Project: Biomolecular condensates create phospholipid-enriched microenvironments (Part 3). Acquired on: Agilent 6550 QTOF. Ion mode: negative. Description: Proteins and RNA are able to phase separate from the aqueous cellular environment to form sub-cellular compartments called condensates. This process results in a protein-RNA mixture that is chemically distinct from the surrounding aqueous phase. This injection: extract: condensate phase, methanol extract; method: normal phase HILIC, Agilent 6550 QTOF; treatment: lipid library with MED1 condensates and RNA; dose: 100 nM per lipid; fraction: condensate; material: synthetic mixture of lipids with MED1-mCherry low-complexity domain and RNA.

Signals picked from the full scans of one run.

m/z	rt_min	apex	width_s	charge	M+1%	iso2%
292.891	17.37	4.4e4	44	-	-	-
103.004	17.37	4.3e4	21	-	-	-
497.151	17.37	3.8e4	20	1	31	17
310.902	17.37	3.8e4	32	-	-	-
359.046	17.37	2.5e4	19	-	-	-
561.113	17.37	1.5e4	17	1	38	-
481.155	17.37	1.3e4	20	-	-	-
288.909	17.37	1.3e4	17	-	-	-
311.902	17.37	8.6e3	20	-	-	-
182.965	17.37	7.2e3	19	-	-	-
236.106	17.37	6.7e3	14	-	-	-
255.124	17.37	5.9e3	14	-	-	-
234.980	17.37	5.5e3	12	-	-	-
209.154	17.37	5.5e3	13	-	-	-
361.044	17.37	4.6e3	5	-	-	-
218.990	17.37	4.6e3	9	-	-	-
276.969	17.38	3.1e4	16	-	-	-
286.912	17.38	2.3e4	16	-	-	-
130.945	17.38	2.0e4	121	-	-	-
247.940	17.38	1.1e4	44	-	-	-
272.884	17.38	1.0e4	18	-	-	-
118.993	17.38	1.0e4	38	-	-	-
186.085	17.38	8.5e3	27	-	-	-
279.160	17.38	6.0e3	23	-	-	-
261.010	17.38	5.3e3	16	-	-	-
175.955	17.38	5.1e3	13	-	-	-
329.024	17.38	4.9e3	9	-	-	-
281.174	17.38	4.3e3	9	-	-	-
370.868	17.40	1.9e4	27	1	27	-
156.029	17.40	1.2e4	49	-	-	-
294.890	17.40	8.5e3	21	-	-	-
462.967	17.40	8.1e3	28	-	-	-
120.976	17.40	8.0e3	36	-	-	-
315.929	17.40	7.9e3	17	-	-	-
545.117	17.40	7.7e3	12	-	-	-
308.998	17.40	6.2e3	17	-	-	-
300.928	17.40	5.5e3	9	-	-	-
306.908	17.40	5.4e3	18	-	-	-
281.137	17.40	5.0e3	7	-	-	-
178.997	17.40	4.8e3	9	-	-	-
154.062	17.40	4.8e3	12	-	-	-
276.169	17.40	4.4e3	9	-	-	-
368.962	17.42	1.1e4	14	-	-	-
156.946	17.42	9.2e3	41	-	-	-
297.280	17.42	6.9e3	24	-	-	-
360.047	17.42	6.7e3	7	-	-	-
430.835	17.42	6.5e3	13	-	-	-
324.923	17.42	5.9e3	12	-	-	-
224.948	17.42	5.7e3	11	-	-	-
277.969	17.42	5.2e3	9	-	-	-
543.101	17.42	4.8e3	8	-	-	-
183.002	17.42	4.6e3	10	-	-	-
313.931	17.43	3.1e4	16	-	-	-
286.951	17.43	1.5e4	32	-	-	-
391.907	17.43	9.1e3	15	-	-	-
306.962	17.43	8.3e3	44	-	-	-
312.900	17.43	8.0e3	20	-	-	-
437.022	17.43	7.9e3	16	-	-	-
68.996	17.45	2.4e4	126	-	-	-
354.945	17.45	1.4e4	17	-	-	-
415.108	17.45	8.7e3	21	-	-	-
249.972	17.45	7.7e3	21	-	-	-
72.993	17.45	7.1e3	20	-	-	-
364.890	17.45	5.6e3	10	-	-	-
247.997	17.45	5.5e3	9	-	-	-
254.909	17.45	4.3e3	8	-	-	-
364.929	17.47	1.3e4	29	-	-	-
327.947	17.47	8.6e3	19	-	-	-
142.996	17.47	7.1e3	16	-	-	-
373.062	17.47	6.6e3	16	-	-	-
346.036	17.47	6.3e3	12	-	-	-
303.013	17.47	5.9e3	5	-	-	-
325.198	17.47	5.8e3	6	-	-	-
352.858	17.47	5.5e3	11	-	-	-
252.096	17.47	4.8e3	10	-	-	-
225.023	17.47	4.8e3	9	-	-	-
351.221	17.48	7.6e3	26	-	-	-
129.092	17.48	5.4e3	18	-	-	-
169.964	17.48	5.2e3	18	-	-	-
429.124	17.48	5.2e3	11	-	-	-
522.951	17.48	5.1e3	5	-	-	-
461.964	17.50	3.4e4	42	-	-	-
543.967	17.50	1.8e4	44	1	28	-
350.065	17.50	5.7e3	16	-	-	-
213.113	17.52	5.4e3	18	-	-	-
211.097	17.52	5.3e3	17	-	-	-
96.977	17.53	2.7e4	127	-	-	-
227.040	17.53	7.8e3	30	-	-	-
208.142	17.53	6.1e3	24	-	-	-
358.993	17.53	6.0e3	11	-	-	-
408.993	17.53	5.1e3	13	-	-	-
280.962	17.57	5.9e3	13	-	-	-
425.999	17.58	7.9e3	29	-	-	-
625.970	17.58	7.4e3	29	-	-	-
179.071	17.60	5.9e3	23	-	-	-
340.926	17.62	5.3e3	22	-	-	-
137.027	17.70	8.0e3	40	-	-	-
337.050	17.71	6.8e3	29	-	-	-
120.960	17.73	6.9e3	36	-	-	-
233.980	17.73	6.8e3	33	-	-	-
167.071	17.75	6.9e3	7	-	-	-
183.033	17.80	7.8e3	34	-	-	-
194.090	17.81	7.5e3	42	-	-	-
336.050	17.86	2.5e4	124	-	-	-
277.028	17.88	1.3e4	73	-	-	-
44.997	17.91	1.9e4	119	-	-	-
183.032	17.91	7.3e3	12	-	-	-
113.022	17.93	4.3e4	107	-	-	-
83.011	17.93	9.9e3	102	-	-	-
685.040	17.93	8.2e3	43	-	-	-
311.176	17.93	7.4e3	6	-	-	-
227.040	17.93	6.9e3	8	-	-	-
323.150	17.95	7.7e3	7	-	-	-
369.192	17.95	7.2e3	54	-	-	-
294.981	17.96	7.6e3	46	-	-	-
655.420	17.98	1.4e4	100	-	-	-
190.999	17.98	1.2e4	106	-	-	-
219.103	17.98	1.0e4	105	-	-	-
118.993	17.98	8.0e3	9	-	-	-
236.141	18.00	2.3e4	125	-	-	-
513.068	18.00	9.1e3	75	-	-	-
306.026	18.01	4.2e4	63	1	28	-
240.132	18.01	1.2e4	105	-	-	-
263.012	18.03	2.4e4	72	-	-	-
390.036	18.03	1.9e4	104	-	-	-
326.993	18.03	6.9e3	13	-	-	-
181.009	18.05	2.7e4	84	-	-	-
422.994	18.05	1.6e4	66	-	-	-
427.016	18.05	1.0e4	60	-	-	-
521.035	18.06	3.0e4	69	-	-	-
340.991	18.06	2.4e4	80	-	-	-
265.109	18.06	1.4e4	103	-	-	-
440.035	18.06	9.6e3	93	-	-	-
522.951	18.08	1.0e4	63	-	-	-
359.034	18.08	8.5e3	40	-	-	-
253.144	18.09	2.5e4	127	-	-	-
440.948	18.09	1.7e4	74	-	-	-
358.032	18.09	1.6e4	109	-	-	-
470.032	18.09	1.0e4	50	-	-	-
181.087	18.09	8.9e3	106	-	-	-
337.235	18.09	8.1e3	97	-	-	-
171.102	18.11	7.6e3	11	-	-	-
254.961	18.13	4.5e4	140	-	-	-
251.129	18.13	4.2e4	176	-	-	-
551.032	18.13	2.2e4	47	-	-	-
603.038	18.13	1.3e4	57	-	-	-
375.179	18.13	8.6e3	101	-	-	-
305.134	18.14	2.8e4	45	-	-	-
504.996	18.14	1.3e4	54	-	-	-
113.993	18.14	1.1e4	103	-	-	-
395.243	18.14	8.9e3	62	-	-	-
194.090	18.14	8.1e3	54	-	-	-
633.034	18.16	8.4e3	21	-	-	-
127.001	18.18	2.9e4	95	-	-	-
336.964	18.20	2.3e4	100	-	-	-
195.025	18.20	1.7e4	84	-	-	-
249.149	18.21	1.5e4	97	-	-	-
195.139	18.21	9.7e3	106	-	-	-
349.063	18.23	3.7e4	155	-	-	-
431.065	18.23	1.7e4	93	-	-	-
418.967	18.23	1.0e4	86	-	-	-
213.038	18.26	2.1e4	105	-	-	-
183.064	18.28	1.2e4	101	-	-	-
323.148	18.28	9.3e3	16	-	-	-
391.173	18.31	2.2e4	113	-	-	-
339.181	18.31	7.8e3	15	-	-	-
358.946	18.33	2.4e4	86	-	-	-
1035.993	18.34	1.0e4	53	-	-	-
61.018	18.36	2.1e4	123	-	-	-
252.133	18.38	9.1e3	107	-	-	-
182.982	18.39	7.0e3	9	-	-	-
500.915	18.39	6.8e3	28	-	-	-
395.243	18.41	7.5e3	34	-	-	-
258.989	18.43	1.2e4	96	-	-	-
337.051	18.46	6.2e3	10	-	-	-
250.148	18.48	6.4e3	31	-	-	-
268.978	18.51	1.1e4	106	-	-	-
418.912	18.53	1.2e4	97	-	-	-
227.202	18.56	1.7e4	116	-	-	-
157.001	18.61	2.1e4	134	-	-	-
143.108	18.61	8.3e3	47	-	-	-
179.072	18.61	8.1e3	29	-	-	-
142.996	18.61	7.1e3	15	-	-	-
337.050	18.62	5.2e3	12	-	-	-
110.994	18.64	1.6e4	115	-	-	-
120.960	18.64	6.5e3	31	-	-	-
261.009	18.64	5.9e3	22	-	-	-
235.133	18.66	5.1e3	7	-	-	-
199.170	18.67	1.4e4	112	-	-	-
327.946	18.67	8.6e3	22	-	-	-
182.984	18.69	7.4e3	9	-	-	-
281.248	18.69	4.9e3	16	-	-	-
396.930	18.71	1.8e4	104	-	-	-
72.993	18.71	6.4e3	19	-	-	-
255.963	18.71	6.2e3	37	-	-	-
351.221	18.72	8.4e3	30	-	-	-
303.010	18.72	4.9e3	6	-	-	-
251.093	18.74	2.9e4	61	-	-	-
137.027	18.74	7.3e3	41	-	-	-
167.071	18.74	6.7e3	36	-	-	-
